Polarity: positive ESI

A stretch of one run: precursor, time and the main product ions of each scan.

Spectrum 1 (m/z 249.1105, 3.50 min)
123.084 4 / 131.005 3 / 135.114 5 / 143.083 4 / 152.056 4 /
153.044 4 / 175.117 8 / 239.076 3 / 247.070 4 / 249.111 100

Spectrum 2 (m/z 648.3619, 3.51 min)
89.060 12 / 144.077 5 / 166.088 5 / 188.102 4 / 637.379 9 /
637.867 5 / 645.341 5 / 645.880 25 / 646.387 12 / 648.360 100

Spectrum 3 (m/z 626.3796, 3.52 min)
89.059 17 / 133.087 18 / 177.114 22 / 199.125 9 / 221.137 15 /
541.002 7 / 622.028 13 / 623.031 100 / 624.035 25 / 624.359 7

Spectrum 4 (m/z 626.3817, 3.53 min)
89.060 11 / 133.085 9 / 177.114 4 / 199.124 4 / 221.140 12 /
478.994 4 / 541.006 5 / 622.029 5 / 623.030 100 / 624.033 27

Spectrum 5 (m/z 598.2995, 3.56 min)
167.071 4 / 177.111 5 / 184.073 100 / 185.076 7 / 221.139 6 /
227.064 5 / 595.363 49 / 596.315 15 / 596.364 21 / 598.299 78

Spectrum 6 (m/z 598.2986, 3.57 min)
124.998 6 / 133.083 4 / 184.073 74 / 185.074 5 / 188.103 6 /
232.130 5 / 595.364 39 / 596.321 18 / 596.372 17 / 598.298 100

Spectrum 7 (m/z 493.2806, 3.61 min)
89.060 16 / 133.085 15 / 144.074 7 / 177.113 12 / 236.132 6 /
254.142 7 / 490.260 12 / 490.776 10 / 491.270 13 / 493.280 100

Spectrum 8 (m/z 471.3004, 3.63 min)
80.053 28 / 89.058 100 / 101.059 23 / 133.087 100 / 175.095 23 /
177.112 94 / 221.140 39 / 307.131 18 / 469.205 59 / 469.272 38

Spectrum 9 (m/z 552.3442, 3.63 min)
87.045 31 / 89.059 100 / 133.085 92 / 177.113 78 / 221.139 45 /
265.143 30 / 535.330 37 / 549.301 49 / 549.336 28 / 550.307 30

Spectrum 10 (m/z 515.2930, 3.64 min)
89.058 9 / 199.127 6 / 210.116 5 / 261.149 6 / 512.286 10 /
512.789 10 / 513.223 7 / 513.278 25 / 513.620 16 / 515.293 100

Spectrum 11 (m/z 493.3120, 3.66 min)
89.058 84 / 102.068 42 / 124.079 21 / 133.085 100 / 134.087 15 /
146.093 18 / 155.098 20 / 177.112 65 / 199.127 16 / 491.266 35

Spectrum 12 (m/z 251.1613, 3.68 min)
95.086 3 / 101.059 3 / 125.093 3 / 173.131 3 / 179.071 3 /
191.138 3 / 220.085 3 / 229.087 3 / 233.156 3 / 251.164 100

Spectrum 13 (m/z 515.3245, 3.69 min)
89.059 44 / 124.081 49 / 133.085 100 / 147.099 21 / 155.098 28 /
177.112 76 / 188.103 18 / 221.137 23 / 512.290 23 / 513.299 24

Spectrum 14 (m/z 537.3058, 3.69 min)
89.060 17 / 133.085 22 / 166.091 15 / 177.112 21 / 188.106 8 /
279.822 9 / 534.307 11 / 535.247 13 / 535.320 33 / 537.307 100

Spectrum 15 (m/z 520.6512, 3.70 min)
80.055 29 / 89.058 38 / 124.080 26 / 133.086 100 / 155.095 14 /
177.113 71 / 199.128 22 / 221.139 37 / 291.148 13 / 293.133 13

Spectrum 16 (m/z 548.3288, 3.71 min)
89.060 59 / 133.085 100 / 147.099 24 / 166.092 64 / 173.100 29 /
177.112 58 / 188.102 47 / 191.137 31 / 195.109 27 / 210.115 37

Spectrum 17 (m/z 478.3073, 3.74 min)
87.043 22 / 89.058 57 / 133.084 64 / 162.105 18 / 177.111 19 /
251.163 100 / 252.164 18 / 475.231 19 / 475.771 27 / 476.252 16

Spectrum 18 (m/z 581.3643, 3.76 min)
89.060 100 / 133.086 56 / 144.077 28 / 177.109 29 / 184.073 46 /
188.107 28 / 232.127 32 / 578.331 24 / 579.312 63 / 579.349 61

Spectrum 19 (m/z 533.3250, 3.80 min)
89.060 82 / 103.071 31 / 133.084 100 / 177.109 47 / 188.109 33 /
233.113 37 / 251.161 28 / 275.154 46 / 291.152 24 / 531.284 42

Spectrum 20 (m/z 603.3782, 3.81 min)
89.058 43 / 131.066 21 / 133.085 100 / 177.112 54 / 188.105 18 /
199.124 22 / 221.141 24 / 232.136 19 / 601.331 22 / 601.674 26

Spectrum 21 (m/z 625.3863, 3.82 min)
245.937 4 / 247.931 3 / 269.936 2 / 393.971 3 / 455.988 2 /
477.989 4 / 540.006 10 / 558.018 4 / 622.028 100 / 623.032 26

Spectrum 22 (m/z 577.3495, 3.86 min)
89.060 100 / 97.066 22 / 133.085 61 / 195.116 36 / 261.143 27 /
573.819 45 / 574.298 28 / 575.286 40 / 575.335 44 / 577.343 69

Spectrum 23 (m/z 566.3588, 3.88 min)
89.058 69 / 90.062 54 / 103.074 46 / 133.085 100 / 177.113 82 /
267.159 42 / 563.312 83 / 563.362 73 / 564.355 69 / 564.385 51

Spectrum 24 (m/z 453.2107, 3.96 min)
265.142 9 / 309.166 9 / 335.188 14 / 393.224 8 / 422.840 9 /
433.261 7 / 437.243 7 / 451.186 8 / 451.266 95 / 453.212 100

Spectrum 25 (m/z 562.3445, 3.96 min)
89.060 100 / 102.067 24 / 117.091 22 / 133.085 88 / 146.095 41 /
166.093 49 / 177.110 35 / 188.104 34 / 210.119 28 / 559.306 23

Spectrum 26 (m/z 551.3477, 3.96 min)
89.059 87 / 124.080 35 / 133.084 100 / 146.094 61 / 166.090 50 /
177.115 36 / 199.133 53 / 548.315 29 / 549.270 60 / 549.301 85

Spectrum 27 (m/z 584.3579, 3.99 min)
89.059 60 / 124.079 32 / 133.084 90 / 144.081 31 / 177.110 56 /
199.127 32 / 221.140 41 / 243.160 38 / 581.361 100 / 582.288 37

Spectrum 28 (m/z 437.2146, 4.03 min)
177.128 6 / 193.087 8 / 227.058 7 / 247.108 6 / 357.191 6 /
377.214 6 / 391.250 7 / 435.190 14 / 435.272 100 / 437.215 83

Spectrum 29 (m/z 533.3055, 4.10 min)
87.039 20 / 89.060 79 / 102.070 22 / 133.085 51 / 177.113 48 /
249.150 18 / 459.161 18 / 513.247 17 / 531.262 29 / 533.304 100

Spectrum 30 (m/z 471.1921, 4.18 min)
101.058 13 / 177.115 17 / 189.049 11 / 213.110 15 / 227.068 12 /
245.068 20 / 265.112 11 / 301.095 15 / 469.279 15 / 471.194 100

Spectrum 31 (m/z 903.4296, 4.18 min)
227.057 7 / 245.070 13 / 263.083 8 / 277.088 3 / 301.096 7 /
455.223 4 / 455.256 4 / 471.189 100 / 472.194 19 / 901.532 6

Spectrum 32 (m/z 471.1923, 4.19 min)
147.114 12 / 225.117 11 / 229.072 11 / 245.067 34 / 263.081 27 /
283.086 11 / 301.097 13 / 319.109 22 / 469.253 13 / 471.191 100

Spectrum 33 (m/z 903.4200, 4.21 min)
263.085 21 / 287.084 15 / 301.101 13 / 455.230 16 / 471.191 100 /
472.189 21 / 477.195 16 / 477.284 15 / 901.461 20 / 901.531 28

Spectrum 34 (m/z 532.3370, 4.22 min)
89.060 100 / 133.077 41 / 177.111 79 / 225.112 55 / 247.147 48 /
359.216 55 / 471.187 43 / 477.829 49 / 529.269 67 / 529.305 52

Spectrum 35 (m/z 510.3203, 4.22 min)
187.114 24 / 251.132 35 / 319.101 32 / 363.175 25 / 425.183 24 /
465.297 34 / 494.289 25 / 507.251 97 / 507.285 100 / 508.300 84

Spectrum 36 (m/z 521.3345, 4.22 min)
121.098 10 / 133.085 18 / 177.112 25 / 221.134 11 / 333.202 12 /
485.333 14 / 501.311 10 / 510.315 10 / 518.311 14 / 519.324 100

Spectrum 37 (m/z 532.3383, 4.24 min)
99.079 55 / 132.087 55 / 133.088 100 / 237.142 57 / 238.153 61 /
392.207 57 / 427.246 71 / 517.321 58 / 529.348 82 / 530.328 66

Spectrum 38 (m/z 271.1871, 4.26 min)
97.099 5 / 140.109 5 / 194.075 6 / 197.076 6 / 217.198 5 /
234.084 6 / 235.205 7 / 237.184 9 / 264.114 5 / 271.187 100

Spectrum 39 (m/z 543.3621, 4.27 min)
83.050 75 / 89.058 83 / 133.082 62 / 155.101 88 / 177.108 69 /
194.082 65 / 446.750 65 / 541.228 100 / 541.262 74 / 541.336 82

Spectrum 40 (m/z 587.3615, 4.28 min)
80.054 60 / 89.060 83 / 133.087 100 / 147.101 61 / 173.118 42 /
177.109 69 / 188.105 83 / 235.094 44 / 249.139 43 / 585.357 52

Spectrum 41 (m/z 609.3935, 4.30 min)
89.058 35 / 133.082 43 / 177.112 63 / 193.103 55 / 435.246 46 /
606.351 84 / 606.885 36 / 607.312 53 / 607.341 97 / 607.386 100

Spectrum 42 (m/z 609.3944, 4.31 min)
89.061 50 / 133.090 62 / 147.102 68 / 173.118 68 / 177.112 50 /
188.104 36 / 593.328 42 / 606.366 60 / 607.266 41 / 607.354 100

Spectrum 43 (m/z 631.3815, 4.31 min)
89.058 19 / 124.078 21 / 177.112 26 / 221.141 15 / 239.017 14 /
439.188 17 / 628.342 16 / 629.323 42 / 629.369 21 / 631.375 100

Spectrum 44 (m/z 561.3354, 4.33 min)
89.060 37 / 125.091 25 / 131.070 25 / 177.110 33 / 221.140 24 /
447.266 28 / 517.317 23 / 559.292 43 / 559.351 35 / 561.333 100

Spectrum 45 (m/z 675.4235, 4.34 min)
138.075 40 / 164.045 40 / 177.095 50 / 184.070 49 / 191.128 42 /
247.084 74 / 351.217 100 / 672.392 56 / 672.932 49 / 673.280 44

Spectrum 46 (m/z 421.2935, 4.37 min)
237.122 9 / 263.138 9 / 278.182 10 / 361.231 12 / 376.216 13 /
401.210 10 / 419.199 13 / 419.241 68 / 419.276 43 / 421.291 100

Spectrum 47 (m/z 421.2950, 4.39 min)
194.059 6 / 245.140 7 / 265.106 5 / 358.883 5 / 373.207 8 /
401.222 6 / 417.159 9 / 419.243 51 / 419.272 38 / 421.291 100

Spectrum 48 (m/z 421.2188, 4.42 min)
193.135 8 / 197.771 8 / 211.096 19 / 233.110 14 / 265.106 7 /
367.921 8 / 385.204 7 / 403.266 9 / 419.241 51 / 421.222 100

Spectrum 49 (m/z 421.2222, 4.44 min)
95.084 11 / 110.104 8 / 169.001 8 / 225.119 9 / 233.110 18 /
313.120 8 / 401.276 10 / 419.247 47 / 419.269 52 / 421.224 100

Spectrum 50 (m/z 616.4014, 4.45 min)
227.929 32 / 243.939 47 / 245.937 67 / 246.920 32 / 267.943 34 /
287.946 55 / 289.941 42 / 331.955 48 / 477.996 62 / 540.001 100

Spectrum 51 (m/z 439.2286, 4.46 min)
128.077 6 / 130.063 5 / 135.080 6 / 278.203 6 / 294.129 12 /
343.194 6 / 436.275 17 / 437.248 21 / 437.284 9 / 439.231 100

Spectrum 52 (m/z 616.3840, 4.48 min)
245.940 47 / 247.931 47 / 287.946 51 / 290.929 58 / 393.971 100 /
455.993 44 / 475.995 71 / 540.011 73 / 558.015 70 / 613.327 60

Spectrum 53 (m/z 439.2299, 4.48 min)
130.064 14 / 165.088 10 / 233.144 10 / 294.116 14 / 312.121 17 /
423.122 12 / 436.273 11 / 437.247 11 / 437.284 12 / 439.230 100

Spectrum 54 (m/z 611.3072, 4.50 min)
89.060 39 / 115.078 17 / 221.139 20 / 227.127 19 / 351.198 17 /
591.335 18 / 608.332 28 / 608.370 21 / 609.319 52 / 611.305 100

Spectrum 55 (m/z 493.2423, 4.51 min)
191.102 8 / 221.133 9 / 245.140 17 / 249.112 9 / 275.171 14 /
305.130 15 / 419.245 8 / 491.262 17 / 491.304 32 / 493.240 100

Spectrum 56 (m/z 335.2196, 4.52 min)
125.093 3 / 133.088 4 / 138.077 3 / 210.145 3 / 211.024 3 /
223.154 3 / 319.233 3 / 333.164 5 / 333.204 8 / 335.219 100

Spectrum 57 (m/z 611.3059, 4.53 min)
89.061 20 / 115.075 18 / 133.083 14 / 227.118 14 / 424.179 13 /
608.366 20 / 609.291 23 / 609.354 62 / 609.699 29 / 611.302 100

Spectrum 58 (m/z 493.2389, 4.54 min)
167.108 10 / 196.098 10 / 246.142 13 / 249.109 24 / 335.194 10 /
473.284 11 / 490.287 14 / 491.267 59 / 491.297 59 / 493.240 100

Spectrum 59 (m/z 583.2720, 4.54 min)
89.061 20 / 133.088 38 / 177.111 39 / 210.119 17 / 423.235 19 /
579.842 20 / 580.329 45 / 581.303 30 / 581.368 18 / 583.272 100

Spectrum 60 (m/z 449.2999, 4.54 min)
89.059 11 / 99.042 12 / 133.083 21 / 133.105 12 / 151.114 15 /
283.182 9 / 362.845 9 / 447.240 33 / 447.271 27 / 449.297 100

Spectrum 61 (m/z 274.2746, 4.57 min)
100.072 6 / 111.118 6 / 155.088 6 / 213.041 9 / 239.101 10 /
244.115 6 / 251.735 6 / 257.260 8 / 264.132 6 / 274.275 100

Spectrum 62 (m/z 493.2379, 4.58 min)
119.085 6 / 175.113 7 / 191.106 6 / 241.150 7 / 307.185 6 /
333.178 8 / 405.226 6 / 491.230 8 / 491.290 22 / 493.243 100

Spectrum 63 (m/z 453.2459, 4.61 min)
145.105 7 / 167.105 5 / 193.005 5 / 224.126 6 / 241.142 5 /
319.149 5 / 319.189 9 / 449.916 5 / 451.265 52 / 453.247 100

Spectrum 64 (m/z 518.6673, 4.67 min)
115.075 54 / 133.089 55 / 147.102 64 / 173.103 51 / 177.112 100 /
293.126 63 / 447.276 56 / 501.325 94 / 502.317 49 / 515.961 73

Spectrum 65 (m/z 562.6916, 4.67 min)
89.057 42 / 115.076 39 / 133.085 100 / 173.114 58 / 177.112 62 /
247.129 38 / 267.151 39 / 397.147 41 / 457.255 48 / 560.311 48

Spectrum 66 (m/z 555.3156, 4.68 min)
133.087 10 / 153.097 10 / 291.200 8 / 371.210 8 / 395.196 10 /
496.583 8 / 552.311 9 / 552.355 7 / 553.326 18 / 555.320 100

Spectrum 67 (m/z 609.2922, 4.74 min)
89.059 33 / 99.079 17 / 133.083 19 / 177.112 38 / 209.077 24 /
581.846 16 / 606.319 17 / 606.387 17 / 607.347 27 / 609.290 100

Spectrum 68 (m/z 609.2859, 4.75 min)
107.068 10 / 115.075 12 / 117.089 13 / 131.069 14 / 133.085 37 /
177.111 11 / 250.159 16 / 607.311 24 / 607.345 23 / 609.290 100

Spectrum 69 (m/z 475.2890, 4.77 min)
89.061 15 / 145.026 7 / 253.135 10 / 271.161 7 / 272.162 9 /
379.182 9 / 418.768 7 / 472.266 10 / 473.241 14 / 475.287 100

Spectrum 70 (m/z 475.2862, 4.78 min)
151.114 10 / 173.095 10 / 211.128 7 / 289.776 7 / 293.122 7 /
323.158 7 / 473.248 14 / 473.294 10 / 473.335 7 / 475.287 100

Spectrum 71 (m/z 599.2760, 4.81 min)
89.059 31 / 109.074 18 / 115.078 39 / 117.093 18 / 133.087 23 /
177.114 23 / 425.184 20 / 596.328 24 / 597.305 30 / 599.276 100

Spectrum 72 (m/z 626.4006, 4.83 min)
89.059 7 / 133.085 10 / 245.941 6 / 247.933 8 / 269.938 7 /
478.990 6 / 541.008 13 / 622.032 7 / 623.032 100 / 624.034 40

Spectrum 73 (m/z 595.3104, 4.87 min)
89.061 15 / 123.088 10 / 133.085 16 / 292.155 11 / 436.890 9 /
574.830 11 / 592.316 12 / 592.410 13 / 593.325 41 / 595.315 100

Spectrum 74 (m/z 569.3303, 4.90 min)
89.060 8 / 131.070 4 / 133.089 4 / 167.109 4 / 381.225 7 /
409.217 11 / 410.224 5 / 566.333 4 / 567.326 10 / 569.327 100

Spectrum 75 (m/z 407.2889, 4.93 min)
126.097 6 / 193.127 6 / 222.971 6 / 257.024 7 / 296.688 7 /
398.165 6 / 405.167 8 / 405.224 14 / 405.273 8 / 407.284 100

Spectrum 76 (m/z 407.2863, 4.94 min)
99.085 6 / 169.095 5 / 180.078 9 / 181.083 5 / 249.019 5 /
250.095 6 / 269.099 5 / 405.220 19 / 405.279 11 / 407.288 100

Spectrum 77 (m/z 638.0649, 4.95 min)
89.059 46 / 133.087 29 / 135.086 17 / 146.093 21 / 173.115 18 /
213.147 15 / 635.381 50 / 635.434 100 / 636.368 48 / 636.433 24

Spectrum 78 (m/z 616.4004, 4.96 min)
89.058 57 / 133.084 100 / 245.938 43 / 246.921 45 / 290.926 45 /
413.976 57 / 540.006 51 / 558.015 44 / 613.355 49 / 614.305 51

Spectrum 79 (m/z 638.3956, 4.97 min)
87.045 21 / 89.058 25 / 133.087 30 / 177.111 41 / 635.431 100 /
636.039 26 / 636.337 20 / 636.374 48 / 636.453 26 / 636.712 38

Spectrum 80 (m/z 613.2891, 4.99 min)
89.060 43 / 133.085 72 / 173.112 26 / 177.114 36 / 178.118 25 /
227.127 38 / 245.072 39 / 425.180 35 / 611.331 51 / 613.290 100

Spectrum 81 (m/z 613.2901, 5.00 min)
89.061 21 / 133.089 17 / 179.101 17 / 227.118 16 / 263.078 17 /
425.188 43 / 453.188 18 / 611.300 43 / 611.340 43 / 613.289 100

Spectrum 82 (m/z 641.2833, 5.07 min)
89.059 15 / 133.086 21 / 177.109 11 / 227.057 18 / 227.127 22 /
245.069 15 / 453.182 37 / 454.186 14 / 639.338 17 / 641.282 100

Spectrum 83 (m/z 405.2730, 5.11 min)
151.109 5 / 170.119 4 / 171.036 4 / 282.139 4 / 289.162 4 /
327.281 4 / 381.182 5 / 403.180 4 / 403.278 7 / 405.275 100

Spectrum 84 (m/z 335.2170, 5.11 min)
117.072 5 / 140.083 6 / 183.120 6 / 207.052 5 / 210.117 7 /
244.096 6 / 245.192 5 / 333.208 16 / 333.248 9 / 335.216 100

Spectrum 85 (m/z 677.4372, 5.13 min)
89.058 100 / 117.091 44 / 133.084 93 / 149.095 42 / 177.110 69 /
183.116 42 / 184.069 68 / 349.201 47 / 675.363 62 / 675.469 63

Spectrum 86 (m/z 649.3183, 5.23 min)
89.058 22 / 133.085 17 / 173.120 15 / 177.115 10 / 227.126 12 /
645.738 10 / 646.412 12 / 647.407 39 / 647.736 16 / 649.317 100

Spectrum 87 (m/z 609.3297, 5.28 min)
133.083 46 / 199.119 18 / 421.220 20 / 423.195 18 / 606.329 31 /
606.399 22 / 606.438 18 / 607.314 59 / 607.360 56 / 609.326 100

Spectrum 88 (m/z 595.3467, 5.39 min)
89.060 13 / 165.089 11 / 175.113 18 / 579.352 13 / 592.356 18 /
592.451 20 / 593.330 40 / 593.367 24 / 593.691 16 / 595.345 100

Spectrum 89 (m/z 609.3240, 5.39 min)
89.058 8 / 133.083 21 / 177.113 14 / 421.219 10 / 421.249 11 /
606.406 13 / 607.308 18 / 607.349 19 / 607.407 12 / 609.330 100

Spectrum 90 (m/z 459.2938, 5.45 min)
93.068 5 / 123.113 6 / 162.080 5 / 233.190 5 / 249.145 6 /
330.706 5 / 456.304 5 / 457.274 6 / 457.320 8 / 459.296 100

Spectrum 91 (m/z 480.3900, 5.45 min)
95.084 12 / 199.170 23 / 240.273 12 / 281.298 17 / 282.277 12 /
350.320 24 / 477.277 12 / 477.315 11 / 478.409 33 / 480.397 100

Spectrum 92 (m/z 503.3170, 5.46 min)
181.076 5 / 189.095 4 / 225.100 24 / 350.317 100 / 351.322 14 /
423.319 5 / 453.338 4 / 501.285 9 / 501.341 21 / 503.319 75

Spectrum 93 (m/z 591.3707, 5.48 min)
102.068 6 / 133.087 8 / 333.208 7 / 401.228 7 / 410.332 7 /
570.328 7 / 589.265 7 / 589.332 15 / 589.384 27 / 591.375 100

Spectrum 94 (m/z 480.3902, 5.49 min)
199.169 19 / 200.102 8 / 240.268 8 / 350.314 42 / 351.327 11 /
405.165 10 / 477.296 5 / 478.280 6 / 478.408 29 / 480.391 100

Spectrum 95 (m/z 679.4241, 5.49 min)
89.059 11 / 125.095 8 / 133.083 15 / 184.070 6 / 306.183 7 /
676.404 7 / 677.351 9 / 677.395 16 / 677.434 11 / 679.423 100

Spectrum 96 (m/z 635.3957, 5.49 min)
87.047 8 / 133.082 15 / 173.094 8 / 177.111 10 / 247.125 7 /
579.359 7 / 593.367 8 / 633.341 14 / 633.408 20 / 635.396 100

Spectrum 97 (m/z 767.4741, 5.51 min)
89.059 14 / 117.089 10 / 133.087 28 / 227.129 9 / 228.138 13 /
763.409 10 / 764.420 8 / 764.785 9 / 765.435 23 / 767.474 100

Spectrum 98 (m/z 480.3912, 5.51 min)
199.170 8 / 200.102 9 / 240.264 6 / 281.299 8 / 350.318 36 /
351.319 14 / 428.184 4 / 477.276 4 / 478.407 22 / 480.391 100

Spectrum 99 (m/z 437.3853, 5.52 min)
139.085 4 / 157.098 31 / 199.171 5 / 200.137 4 / 307.301 3 /
325.321 4 / 435.246 5 / 435.318 15 / 435.370 30 / 437.387 100

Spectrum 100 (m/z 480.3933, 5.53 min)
179.073 4 / 200.098 8 / 281.302 7 / 349.184 4 / 350.316 54 /
351.323 7 / 477.287 6 / 478.286 5 / 478.404 24 / 480.390 100
